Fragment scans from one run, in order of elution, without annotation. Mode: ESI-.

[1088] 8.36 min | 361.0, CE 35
strong (>30%): 328.9
medium (5-30%): 133.0 205.0 330.0
weak (<5%): 154.9 191.1 266.8 277.0 314.9 316.7 342.9

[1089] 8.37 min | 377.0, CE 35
strong (>30%): 344.8
medium (5-30%): 132.9 204.9 330.8 331.7 332.8 333.8 345.9 358.8
weak (<5%): 114.9 133.9 191.1 259.0 318.7 329.8 334.7 340.6 341.2 359.8

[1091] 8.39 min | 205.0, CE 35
strong (>30%): 111.0 172.8
weak (<5%): 142.9 173.8

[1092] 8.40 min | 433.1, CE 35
strong (>30%): 400.8
medium (5-30%): 205.0 347.7 369.0 401.8
weak (<5%): 191.1 226.9 348.8 386.8 388.8

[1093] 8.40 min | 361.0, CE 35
strong (>30%): 328.9
medium (5-30%): 133.0 204.9 329.9
weak (<5%): 154.9 190.9 266.9 276.9 302.7 304.9 314.8 316.0 316.8

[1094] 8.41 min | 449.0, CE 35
strong (>30%): 416.8
medium (5-30%): 205.1 384.9 401.9 402.9 416.1 417.8 430.8
weak (<5%): 191.0 354.9 365.1 403.8 404.8 406.0

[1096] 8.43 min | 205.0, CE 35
strong (>30%): 111.0 172.9
weak (<5%): 143.0

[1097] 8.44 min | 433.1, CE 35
strong (>30%): 400.9
medium (5-30%): 347.8 368.9 402.0
weak (<5%): 191.0 205.0 304.0 348.9 386.7 388.8

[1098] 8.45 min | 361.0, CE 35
strong (>30%): 329.0
medium (5-30%): 133.1 204.9 316.8 329.9
weak (<5%): 155.0 191.0 276.9 304.7 314.9 315.9 342.9

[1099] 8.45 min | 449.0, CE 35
strong (>30%): 416.8
medium (5-30%): 191.0 205.0 384.9 402.0 402.9 403.9 415.8 417.9
weak (<5%): 172.9 307.0 344.8 354.8 363.8 390.9 404.8 405.8 429.9 430.9

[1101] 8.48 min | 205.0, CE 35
strong (>30%): 110.9 172.9
weak (<5%): 112.0 143.0 173.9

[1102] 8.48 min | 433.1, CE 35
strong (>30%): 400.8
medium (5-30%): 205.0 348.0 368.9 386.8 401.8
weak (<5%): 191.1 212.9 226.8 304.1 348.9 385.7 387.8 388.8
